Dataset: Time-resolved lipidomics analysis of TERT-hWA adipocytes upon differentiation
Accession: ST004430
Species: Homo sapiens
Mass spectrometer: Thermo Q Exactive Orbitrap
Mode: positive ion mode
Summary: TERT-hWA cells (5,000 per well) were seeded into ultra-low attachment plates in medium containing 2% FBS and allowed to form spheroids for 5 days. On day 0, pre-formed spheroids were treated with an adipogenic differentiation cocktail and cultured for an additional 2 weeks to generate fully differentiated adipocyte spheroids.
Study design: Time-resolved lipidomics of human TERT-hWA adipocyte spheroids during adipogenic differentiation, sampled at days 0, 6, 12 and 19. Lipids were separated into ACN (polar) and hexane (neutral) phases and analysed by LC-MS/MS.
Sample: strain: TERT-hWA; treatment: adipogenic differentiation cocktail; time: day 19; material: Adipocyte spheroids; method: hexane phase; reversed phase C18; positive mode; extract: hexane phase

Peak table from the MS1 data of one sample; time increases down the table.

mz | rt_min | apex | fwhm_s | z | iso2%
436.4002 | 8.45 | 2.4e4 | 24 | - | -
548.5260 | 8.49 | 8.0e4 | 19 | - | -
304.2124 | 8.49 | 2.9e4 | 54 | - | -
360.8510 | 8.49 | 2.6e4 | 89 | - | -
259.1234 | 8.49 | 2.4e4 | 43 | - | -
322.2956 | 8.49 | 2.4e4 | 22 | - | -
350.2179 | 8.49 | 2.1e4 | 49 | - | -
470.8124 | 8.53 | 5.9e4 | 376 | - | -
362.2168 | 8.53 | 2.7e4 | 48 | - | -
394.4048 | 8.58 | 8.7e4 | 11 | - | -
404.4105 | 8.58 | 4.1e4 | 24 | - | -
284.2072 | 8.58 | 2.2e4 | 27 | - | -
300.1810 | 8.58 | 2.0e4 | 24 | - | -
608.4687 | 8.63 | 2.1e5 | 11 | 1 | -
506.4007 | 8.63 | 1.6e5 | 11 | 1 | -
534.4531 | 8.63 | 4.0e4 | 38 | - | -
280.0971 | 8.63 | 2.8e4 | 113 | - | -
310.2010 | 8.63 | 2.6e4 | 22 | - | -
266.1390 | 8.63 | 2.3e4 | 30 | - | -
1194.8208 | 8.67 | 2.3e5 | 11 | 1 | 39
282.1918 | 8.67 | 2.2e4 | 29 | - | -
265.1806 | 8.72 | 2.3e4 | 38 | - | -
511.3771 | 8.76 | 5.2e4 | 33 | - | -
489.3950 | 8.76 | 4.3e4 | 33 | - | -
383.3315 | 8.76 | 3.6e4 | 22 | - | -
526.5321 | 8.76 | 2.9e4 | 16 | - | -
503.4560 | 8.76 | 2.4e4 | 11 | - | -
422.3426 | 8.80 | 1.9e5 | 11 | 1 | -
481.4737 | 8.80 | 6.2e4 | 24 | - | -
468.8909 | 8.80 | 2.8e4 | 67 | - | -
565.8193 | 8.80 | 2.3e4 | 27 | - | -
563.3711 | 8.85 | 2.6e4 | 32 | - | -
319.2847 | 8.85 | 2.4e4 | 22 | - | -
368.2648 | 8.85 | 2.3e4 | 97 | - | -
324.2019 | 8.85 | 2.1e4 | 38 | - | -
460.7839 | 8.85 | 2.1e4 | 19 | - | -
499.2898 | 8.89 | 4.5e4 | 16 | - | -
361.8562 | 8.89 | 2.2e4 | 87 | - | -
328.2484 | 8.89 | 2.0e4 | 19 | - | -
278.2694 | 8.94 | 2.7e4 | 121 | - | -
352.2485 | 8.99 | 3.3e4 | 244 | - | -
808.7532 | 8.99 | 2.2e4 | 22 | - | -
295.1521 | 8.99 | 2.1e4 | 16 | - | -
691.4856 | 9.03 | 3.9e4 | 11 | - | -
736.5434 | 9.03 | 3.7e4 | 11 | - | -
317.8860 | 9.03 | 2.8e4 | 38 | - | -
393.2876 | 9.03 | 2.8e4 | 49 | - | -
330.2642 | 9.03 | 2.5e4 | 43 | - | -
924.2716 | 9.08 | 2.1e5 | 11 | 1 | 79
624.4187 | 9.08 | 1.1e5 | 11 | - | -
629.3728 | 9.08 | 7.1e4 | 19 | - | -
565.3542 | 9.08 | 2.1e4 | 22 | - | -
652.4501 | 9.12 | 2.3e5 | 14 | 1 | -
607.3921 | 9.12 | 1.0e5 | 11 | - | -
504.4995 | 9.12 | 7.4e4 | 22 | - | -
708.5128 | 9.12 | 3.4e4 | 16 | - | -
385.1541 | 9.12 | 2.3e4 | 19 | - | -
352.1031 | 9.17 | 3.1e4 | 159 | - | -
400.2337 | 9.17 | 2.4e4 | 38 | - | -
631.4972 | 9.21 | 1.1e5 | 11 | - | -
586.4406 | 9.21 | 9.8e4 | 13 | - | -
533.4185 | 9.21 | 7.8e4 | 13 | - | -
288.2537 | 9.21 | 2.3e4 | 22 | - | -
554.4790 | 9.26 | 2.2e5 | 11 | - | -
575.4083 | 9.26 | 1.3e5 | 11 | - | -
503.4102 | 9.26 | 3.7e4 | 32 | - | -
713.4574 | 9.26 | 3.3e4 | 30 | - | -
552.7899 | 9.26 | 2.4e4 | 38 | - | -
544.4582 | 9.30 | 2.1e5 | 19 | 1 | -
549.4136 | 9.30 | 1.5e5 | 16 | 1 | -
760.2018 | 9.30 | 1.2e5 | 13 | 1 | 66
572.4891 | 9.30 | 1.0e5 | 16 | 1 | -
565.3876 | 9.30 | 5.6e4 | 13 | - | -
567.8918 | 9.30 | 2.1e4 | 30 | - | -
592.4582 | 9.35 | 1.5e5 | 11 | - | -
710.4918 | 9.35 | 1.4e5 | 11 | - | -
715.4466 | 9.35 | 1.2e5 | 11 | - | -
585.3561 | 9.35 | 6.8e4 | 11 | - | -
472.4371 | 9.35 | 2.5e4 | 35 | - | -
436.4003 | 9.35 | 2.4e4 | 51 | - | -
284.8702 | 9.35 | 2.3e4 | 41 | - | -
398.8897 | 9.35 | 2.3e4 | 84 | - | -
525.3928 | 9.39 | 4.1e4 | 35 | - | -
640.5884 | 9.39 | 4.1e4 | 19 | - | -
548.4685 | 9.39 | 3.9e4 | 40 | - | -
460.7836 | 9.39 | 2.9e4 | 38 | - | -
278.8936 | 9.39 | 2.2e4 | 24 | - | -
259.2055 | 9.44 | 2.9e4 | 51 | - | -
303.2897 | 9.48 | 3.2e4 | 180 | - | -
267.1207 | 9.48 | 3.1e4 | 167 | - | -
480.1587 | 9.48 | 2.5e4 | 100 | - | -
362.2164 | 9.48 | 2.4e4 | 16 | - | -
888.7658 | 9.48 | 2.1e4 | 19 | - | -
371.8850 | 9.53 | 3.1e4 | 129 | - | -
326.2687 | 9.53 | 2.3e4 | 40 | - | -
269.1364 | 9.57 | 4.2e4 | 188 | - | -
350.9875 | 9.57 | 3.7e4 | 166 | - | -
328.2485 | 9.57 | 2.4e4 | 30 | - | -
443.3350 | 9.57 | 2.2e4 | 16 | - | -
256.0624 | 9.62 | 2.5e4 | 27 | - | -
